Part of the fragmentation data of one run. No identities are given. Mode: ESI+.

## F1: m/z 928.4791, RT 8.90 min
146.9814 5
184.0737 13
288.9775 5
289.9892 5
305.9796 100
306.9829 12
307.9793 6
441.2511 4
602.2538 8
623.5034 4
643.4766 5
659.4716 5
926.4591 4
928.4777 37

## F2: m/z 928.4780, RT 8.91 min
104.1058 8
184.0748 14
246.9057 4
283.9960 5
303.9847 9
305.9796 100
306.9825 22
518.3153 4
550.3260 4
602.2531 9
659.4637 5
826.5289 4
826.5566 4
928.4760 46

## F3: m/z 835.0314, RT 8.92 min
125.0004 4
184.0730 100
185.0773 7
363.9859 3
478.3288 30
479.3323 5
491.2570 4
514.2485 4
550.3298 29
551.3332 10
552.3374 3
623.5007 3
832.5837 4

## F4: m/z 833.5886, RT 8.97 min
146.9823 4
184.0728 100
185.0741 6
478.3284 12
550.3311 10
551.3337 3
646.4865 3
647.4929 6
771.4914 4
830.5585 4
833.5858 4

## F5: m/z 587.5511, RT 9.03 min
103.0726 4
118.0854 3
118.0999 3
149.0205 3
184.0718 6
226.0459 3
301.1340 3
326.0229 3
365.0488 3
367.9280 3
382.7219 3
456.0146 3
585.4260 3
587.5448 100

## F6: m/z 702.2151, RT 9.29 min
167.0552 18
184.0722 38
223.0619 50
224.0632 14
225.0429 21
285.0094 31
299.0605 73
355.0695 100
356.0688 31
357.0634 16
359.0288 52
360.0268 22
371.1013 19
429.0868 22

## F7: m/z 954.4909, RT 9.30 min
104.1074 9
133.0845 4
146.9843 5
230.9128 6
288.9749 4
289.9922 6
305.9794 100
306.9803 18
307.9856 5
544.3399 6
628.2617 6
952.4727 17
952.5235 8
954.4952 40

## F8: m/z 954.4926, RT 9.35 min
121.0975 4
146.9834 6
268.0057 5
289.9820 9
303.9833 4
305.9785 100
306.9803 14
307.9736 4
626.2717 8
628.2783 11
667.4759 7
793.5060 4
952.4756 22
954.4927 43

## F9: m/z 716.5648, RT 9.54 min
95.0844 7
184.0735 64
217.1795 4
252.2704 26
264.2697 100
265.2726 14
282.2800 10
337.2747 6
506.4940 7
518.4916 16
519.4981 8
536.5032 7
575.4987 45
576.5039 15

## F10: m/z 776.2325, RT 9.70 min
184.0716 23
223.0630 34
225.0417 17
285.0088 33
299.0609 82
300.0627 16
341.0182 15
355.0684 100
356.0698 45
357.0660 15
359.0280 59
371.1015 36
429.0879 21
635.5370 21

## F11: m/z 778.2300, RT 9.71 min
184.0722 100
223.0629 9
285.0083 4
299.0600 11
300.0614 4
355.0712 19
356.0717 8
357.0645 5
359.0282 9
360.0264 4
371.1020 6
429.0889 5
635.5416 7
636.5439 4

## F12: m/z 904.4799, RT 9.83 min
184.0725 7
246.9041 4
283.0178 5
289.9839 6
303.9912 4
305.9804 100
306.9825 24
602.2471 14
603.2535 3
636.4714 6
904.4838 34

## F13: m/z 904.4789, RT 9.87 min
291.9941 5
303.9848 9
305.9792 100
306.0296 4
306.9819 21
307.9793 11
324.0261 4
518.3269 5
602.2505 11
603.1536 5
603.2585 7
619.4713 6
862.5527 4
904.4780 42

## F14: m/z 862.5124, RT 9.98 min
146.9822 25
599.5005 12
621.3852 7
621.4863 57
622.4843 17
622.5075 20
745.4731 56
746.4822 13
747.4845 6
804.5528 100
805.5575 49
806.5583 14
819.2140 6
862.5189 10

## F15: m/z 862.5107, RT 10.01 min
86.1159 10
146.9804 32
184.0720 36
185.0741 17
542.4913 11
545.7618 8
599.5142 15
621.4844 82
622.4867 36
745.4738 58
746.4745 22
747.4868 9
804.5531 100
805.5558 50

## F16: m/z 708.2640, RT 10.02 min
184.0722 22
317.0364 4
651.2067 12
653.1988 5
667.2388 100
668.2402 34
669.2338 48
670.2298 11
671.2191 5
685.2493 7
686.2486 3
687.2498 5
708.2659 4

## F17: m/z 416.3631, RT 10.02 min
107.0509 6
135.0823 5
150.0691 16
151.0750 100
152.0792 11
164.0787 3
177.0886 5
191.1054 24
313.1975 6
414.3209 3
416.3622 19

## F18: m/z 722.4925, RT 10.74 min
439.2031 19
440.2100 5
495.2638 96
496.2690 28
551.3277 100
552.3308 35
553.3331 4
607.3912 76
608.3939 28
609.3981 5
663.4523 42
664.4548 16
685.4358 7

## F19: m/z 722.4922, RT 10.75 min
439.2009 21
440.2049 4
495.2651 97
496.2695 30
497.2773 4
551.3286 100
552.3315 30
553.3392 4
607.3904 66
608.3966 29
609.3948 7
663.4539 35
664.4543 15
685.4350 7

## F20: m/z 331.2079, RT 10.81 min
149.0582 8
165.1236 5
248.1136 8
329.1981 14
331.2088 100

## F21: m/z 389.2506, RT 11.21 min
123.0892 5
178.0957 5
212.1052 7
223.0601 5
225.0504 5
329.1980 11
387.2422 21
387.2690 12
389.2533 100

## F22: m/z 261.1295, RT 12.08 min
133.0530 5
133.1010 5
141.0702 5
147.0784 4
151.1347 5
176.0853 9
188.0900 5
189.0922 5
190.0946 7
217.1263 6
217.1471 6
218.1207 6
242.1040 6
261.1302 100

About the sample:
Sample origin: Mus musculus
Mass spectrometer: impact
Study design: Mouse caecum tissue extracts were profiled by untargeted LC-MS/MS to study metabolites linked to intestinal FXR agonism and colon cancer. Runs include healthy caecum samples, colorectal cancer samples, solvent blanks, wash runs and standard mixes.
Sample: extract: methanol-water (1:1); material: caecum tissue; health: colorectal cancer; method: C18 RP-UHPLC, Bruker Maxis Impact, positive ESI
Dataset: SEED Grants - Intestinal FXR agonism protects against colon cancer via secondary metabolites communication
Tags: SEED Grants, Mouse, GNPS, Metabolomics
